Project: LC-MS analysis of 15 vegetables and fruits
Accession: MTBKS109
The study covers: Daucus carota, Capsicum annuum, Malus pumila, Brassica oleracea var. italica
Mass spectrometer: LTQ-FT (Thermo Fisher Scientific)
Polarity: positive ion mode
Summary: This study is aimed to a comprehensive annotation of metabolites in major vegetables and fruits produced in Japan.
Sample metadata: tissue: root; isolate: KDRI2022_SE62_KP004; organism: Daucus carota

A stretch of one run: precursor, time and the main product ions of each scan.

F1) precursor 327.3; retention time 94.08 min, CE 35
97.0[2] | 129.0[3] | 129.9[2] | 155.0[2] | 213.2[3] | 213.9[4] | 228.1[4] | 242.1[2] | 249.2[2] | 250.1[4] | 282.2[8] | 292.2[3] | 310.2[100]

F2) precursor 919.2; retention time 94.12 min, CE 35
287.0[100]

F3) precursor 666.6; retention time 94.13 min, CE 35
322.2[8] | 336.4[7] | 454.5[9] | 460.6[14] | 553.3[7] | 554.3[9] | 564.3[6] | 603.4[10] | 606.4[19] | 610.4[100] | 628.3[6] | 630.3[31] | 636.5[6] | 648.6[15]

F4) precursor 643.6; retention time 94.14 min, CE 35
267.1[5] | 295.2[15] | 335.4[100] | 336.4[10] | 337.2[9] | 372.1[11] | 427.2[8] | 439.3[7] | 445.1[12] | 557.3[6] | 597.0[11] | 625.3[27] | 638.9[8] | 643.7[6]

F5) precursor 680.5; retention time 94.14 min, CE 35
313.3[25] | 314.3[51] | 327.3[28] | 344.7[29] | 449.7[21] | 488.4[25] | 564.1[24] | 592.5[21] | 638.8[22] | 640.8[24] | 651.4[30] | 662.3[100] | 663.4[47] | 680.9[19]

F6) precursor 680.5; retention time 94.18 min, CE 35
402.3[25] | 476.2[21] | 541.6[21] | 576.4[41] | 592.1[22] | 593.3[28] | 595.5[20] | 604.1[42] | 620.7[25] | 639.5[22] | 644.4[59] | 652.0[21] | 662.6[100] | 663.4[40]

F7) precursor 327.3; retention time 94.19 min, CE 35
129.0[4] | 129.9[3] | 142.9[2] | 144.0[3] | 213.1[4] | 214.1[5] | 228.1[5] | 249.2[4] | 250.2[9] | 268.3[4] | 282.2[7] | 292.2[4] | 309.0[2] | 310.1[100]

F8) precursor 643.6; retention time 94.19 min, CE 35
308.4[15] | 335.3[100] | 336.3[42] | 337.7[8] | 345.3[7] | 396.4[6] | 469.2[7] | 476.4[11] | 581.4[6] | 591.5[6] | 595.5[5] | 597.8[11] | 599.5[16] | 625.3[26]

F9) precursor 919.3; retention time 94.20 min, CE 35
287.0[100] | 288.1[24]

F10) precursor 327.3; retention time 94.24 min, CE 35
129.0[2] | 213.1[2] | 214.1[5] | 227.2[4] | 228.1[4] | 249.3[3] | 250.2[6] | 268.2[6] | 282.3[7] | 292.2[6] | 310.2[100]

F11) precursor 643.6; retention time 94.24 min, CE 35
335.4[100] | 336.4[23] | 372.0[6] | 381.1[14] | 399.6[6] | 403.4[6] | 441.2[7] | 463.5[5] | 511.4[5] | 567.4[5] | 569.1[12] | 590.7[7] | 615.2[11] | 625.4[22]

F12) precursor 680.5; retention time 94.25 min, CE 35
305.1[25] | 469.6[27] | 505.4[63] | 508.0[57] | 562.3[30] | 578.6[25] | 609.6[21] | 618.9[28] | 620.5[22] | 627.0[21] | 633.7[55] | 639.2[46] | 662.4[91] | 663.3[100]

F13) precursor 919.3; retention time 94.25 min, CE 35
287.1[100] | 288.2[28] | 901.8[2]

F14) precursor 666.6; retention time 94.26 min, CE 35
240.9[12] | 391.5[17] | 417.3[25] | 435.8[18] | 490.5[15] | 493.5[14] | 549.4[13] | 579.1[30] | 609.0[15] | 611.6[51] | 612.4[14] | 637.2[12] | 649.5[100] | 650.4[46]

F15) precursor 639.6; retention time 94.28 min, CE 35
271.2[10] | 317.2[16] | 371.1[17] | 387.0[21] | 389.3[78] | 407.0[20] | 435.1[12] | 565.4[19] | 567.4[10] | 579.3[24] | 607.4[28] | 611.6[40] | 621.0[29] | 621.7[100]

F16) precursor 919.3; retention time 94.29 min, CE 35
287.0[100] | 288.1[21]

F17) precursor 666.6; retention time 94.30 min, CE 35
320.5[10] | 389.2[15] | 417.0[10] | 439.0[9] | 471.9[10] | 590.4[10] | 604.4[13] | 607.2[13] | 608.4[9] | 611.4[15] | 621.1[16] | 629.4[10] | 631.5[24] | 649.5[100]

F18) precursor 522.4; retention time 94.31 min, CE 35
184.1[23] | 185.0[5] | 234.1[2] | 279.0[2] | 353.3[4] | 379.4[4] | 419.2[3] | 435.2[3] | 505.4[100]

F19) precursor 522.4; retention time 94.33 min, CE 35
184.1[31] | 504.4[100]

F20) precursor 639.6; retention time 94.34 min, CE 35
369.3[14] | 387.2[14] | 389.3[68] | 406.9[33] | 566.3[17] | 567.3[23] | 579.5[42] | 580.4[18] | 607.2[13] | 608.1[23] | 611.5[31] | 621.4[100] | 622.2[15] | 622.8[13]

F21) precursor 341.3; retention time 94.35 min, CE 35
109.0[3] | 121.0[5] | 143.0[3] | 157.0[3] | 159.0[5] | 169.0[3] | 173.1[10] | 187.0[3] | 247.1[6] | 295.2[4] | 299.3[7] | 305.3[9] | 313.0[3] | 323.2[100]

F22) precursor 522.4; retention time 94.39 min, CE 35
183.9[33] | 504.4[100]

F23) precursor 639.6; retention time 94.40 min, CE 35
369.1[20] | 371.2[16] | 375.4[12] | 387.2[39] | 389.3[83] | 406.7[30] | 566.4[30] | 579.3[27] | 580.4[24] | 607.3[56] | 610.9[15] | 611.6[26] | 621.3[100] | 622.3[10]

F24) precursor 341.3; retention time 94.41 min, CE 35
106.9[3] | 121.0[5] | 130.9[3] | 134.9[5] | 143.0[6] | 147.0[3] | 149.1[5] | 159.0[7] | 169.0[5] | 173.0[14] | 247.3[7] | 299.3[5] | 305.2[6] | 323.2[100]

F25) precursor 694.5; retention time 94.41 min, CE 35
551.4[2] | 607.3[5] | 663.3[100] | 675.8[3]

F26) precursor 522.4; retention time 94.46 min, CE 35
183.9[30] | 504.4[100]

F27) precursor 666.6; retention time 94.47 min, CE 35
311.3[13] | 335.3[16] | 360.3[16] | 459.5[13] | 517.1[21] | 533.3[13] | 552.1[13] | 606.4[17] | 609.3[22] | 610.6[37] | 625.7[13] | 648.3[100] | 649.3[21] | 650.1[20]

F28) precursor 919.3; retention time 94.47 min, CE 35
287.0[100]

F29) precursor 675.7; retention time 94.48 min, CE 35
372.3[19] | 393.3[18] | 443.0[41] | 545.3[19] | 561.4[25] | 573.4[22] | 613.5[20] | 615.4[40] | 616.4[23] | 621.7[22] | 634.9[32] | 639.7[18] | 657.4[100] | 658.3[24]

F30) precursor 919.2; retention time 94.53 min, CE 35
287.1[100] | 901.5[2]

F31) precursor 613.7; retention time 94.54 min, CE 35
279.1[20] | 333.4[34] | 335.5[36] | 379.4[16] | 423.5[16] | 425.1[38] | 459.6[15] | 481.5[17] | 497.1[18] | 531.6[15] | 548.9[15] | 577.0[31] | 595.5[100] | 596.3[36]

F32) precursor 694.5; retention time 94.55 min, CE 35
607.4[10] | 662.8[9] | 663.4[100]

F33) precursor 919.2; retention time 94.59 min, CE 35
287.0[100]

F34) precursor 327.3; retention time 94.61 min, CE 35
128.8[3] | 129.9[3] | 144.0[2] | 214.1[4] | 227.3[2] | 228.3[4] | 249.4[3] | 250.3[7] | 268.0[7] | 282.2[7] | 292.3[4] | 310.2[100]

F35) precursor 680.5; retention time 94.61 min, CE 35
280.2[13] | 404.6[17] | 429.3[13] | 502.3[23] | 534.5[21] | 581.7[16] | 599.2[14] | 600.4[23] | 627.4[20] | 631.6[22] | 645.2[15] | 662.2[91] | 663.2[100] | 670.7[24]

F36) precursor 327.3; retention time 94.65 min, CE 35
128.9[2] | 143.1[2] | 155.0[3] | 200.0[2] | 214.2[5] | 227.3[2] | 228.1[4] | 249.4[3] | 250.2[6] | 268.3[5] | 282.2[7] | 292.3[5] | 310.1[100]

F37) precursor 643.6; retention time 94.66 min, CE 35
334.9[43] | 335.6[100] | 336.5[25] | 337.3[10] | 376.3[10] | 393.3[9] | 471.5[11] | 520.2[10] | 569.4[9] | 583.5[19] | 625.1[64] | 626.1[21] | 633.8[15] | 643.3[12]

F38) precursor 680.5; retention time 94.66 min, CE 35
272.7[24] | 352.9[47] | 470.2[34] | 567.2[34] | 601.4[33] | 620.4[27] | 634.2[71] | 638.4[36] | 644.4[61] | 649.3[24] | 661.1[46] | 661.9[34] | 662.6[100] | 663.3[76]

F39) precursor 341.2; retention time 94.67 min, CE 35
106.9[4] | 121.0[5] | 130.9[3] | 135.0[5] | 143.0[5] | 159.0[4] | 169.0[4] | 173.0[8] | 186.9[4] | 210.9[3] | 245.1[3] | 247.2[6] | 305.3[6] | 323.2[100]

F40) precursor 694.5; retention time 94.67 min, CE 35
607.3[6] | 663.3[100] | 676.5[2]

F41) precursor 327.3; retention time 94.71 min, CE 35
129.0[3] | 129.9[3] | 143.0[2] | 200.1[2] | 213.9[4] | 228.2[4] | 249.2[3] | 250.1[7] | 268.1[5] | 282.2[7] | 292.3[3] | 300.2[2] | 310.1[100]

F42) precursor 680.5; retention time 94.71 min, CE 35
301.2[23] | 312.5[22] | 416.3[28] | 417.4[22] | 492.4[25] | 524.5[47] | 580.4[25] | 606.3[39] | 619.6[29] | 622.3[21] | 634.0[35] | 657.9[37] | 662.1[100] | 663.1[99]

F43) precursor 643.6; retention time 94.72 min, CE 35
326.4[9] | 335.3[100] | 336.4[76] | 391.1[19] | 437.3[10] | 495.3[12] | 545.1[20] | 553.2[9] | 571.5[10] | 583.6[23] | 612.2[11] | 625.0[27] | 625.6[11] | 627.6[10]

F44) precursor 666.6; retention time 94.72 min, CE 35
251.0[45] | 325.0[24] | 387.2[41] | 403.3[53] | 407.0[36] | 534.5[42] | 551.3[45] | 567.2[31] | 577.9[38] | 593.3[32] | 607.4[29] | 611.4[28] | 648.9[40] | 649.7[100]

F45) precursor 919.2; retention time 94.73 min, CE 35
287.1[100] | 288.1[26]

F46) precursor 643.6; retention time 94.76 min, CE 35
333.6[16] | 334.6[9] | 335.5[100] | 336.6[45] | 349.1[7] | 429.1[5] | 569.3[6] | 575.8[5] | 583.7[6] | 611.0[5] | 622.2[6] | 625.3[21] | 626.3[6] | 643.4[9]

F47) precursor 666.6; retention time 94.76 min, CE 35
295.2[18] | 340.8[30] | 387.2[14] | 397.4[13] | 470.4[12] | 519.2[21] | 555.5[14] | 579.1[15] | 604.1[34] | 605.4[25] | 609.3[20] | 613.1[16] | 631.1[12] | 649.5[100]

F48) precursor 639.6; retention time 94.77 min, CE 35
191.0[10] | 369.3[7] | 387.3[15] | 389.2[66] | 405.0[5] | 406.9[19] | 563.1[9] | 563.9[7] | 565.3[14] | 575.5[9] | 579.7[9] | 590.7[9] | 611.4[23] | 621.4[100]

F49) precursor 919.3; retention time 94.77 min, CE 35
287.0[100] | 288.1[24]

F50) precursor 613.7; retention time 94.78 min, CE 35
221.0[30] | 307.4[49] | 352.3[20] | 360.1[21] | 371.4[29] | 478.4[21] | 529.3[30] | 538.9[19] | 547.2[36] | 561.1[21] | 572.3[26] | 578.8[21] | 596.3[100] | 597.5[55]

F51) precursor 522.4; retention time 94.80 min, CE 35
184.0[33] | 504.4[100]

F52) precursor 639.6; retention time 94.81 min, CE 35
353.3[14] | 361.3[18] | 369.3[13] | 371.3[41] | 387.4[19] | 389.3[72] | 391.4[11] | 406.7[76] | 425.2[11] | 535.3[13] | 572.4[12] | 608.1[15] | 611.5[19] | 621.4[100]

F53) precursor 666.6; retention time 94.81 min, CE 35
309.5[38] | 403.1[44] | 463.2[27] | 491.3[27] | 511.2[23] | 535.4[29] | 551.5[23] | 555.4[41] | 571.6[27] | 591.6[42] | 623.4[22] | 631.3[36] | 649.2[100] | 650.4[65]

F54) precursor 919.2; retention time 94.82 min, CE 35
287.0[100] | 288.2[39] | 624.9[3]

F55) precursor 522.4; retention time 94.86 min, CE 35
184.1[34] | 504.4[100]

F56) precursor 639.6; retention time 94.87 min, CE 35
219.0[9] | 369.2[8] | 371.1[11] | 373.2[18] | 376.5[13] | 387.2[36] | 389.2[77] | 406.5[12] | 407.2[26] | 483.5[8] | 576.0[8] | 581.6[8] | 611.6[24] | 621.4[100]

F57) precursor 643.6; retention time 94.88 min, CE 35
314.5[39] | 335.4[98] | 336.4[49] | 337.7[24] | 395.2[22] | 442.1[28] | 531.5[31] | 563.4[33] | 590.8[33] | 595.3[43] | 609.6[26] | 625.3[31] | 626.4[49] | 627.4[100]

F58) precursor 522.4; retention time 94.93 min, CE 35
184.0[31] | 504.4[100]

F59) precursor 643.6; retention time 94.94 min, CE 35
269.1[40] | 335.5[50] | 336.4[93] | 337.5[51] | 371.7[43] | 439.5[63] | 468.4[43] | 531.2[31] | 562.8[33] | 587.5[44] | 595.3[63] | 602.9[42] | 626.5[93] | 627.5[100]

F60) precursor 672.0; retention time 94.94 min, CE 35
255.1[14] | 259.4[14] | 309.1[12] | 415.3[15] | 439.4[16] | 535.7[18] | 567.2[13] | 583.7[23] | 585.4[14] | 604.0[20] | 620.3[19] | 653.4[100] | 654.5[42] | 655.3[15]
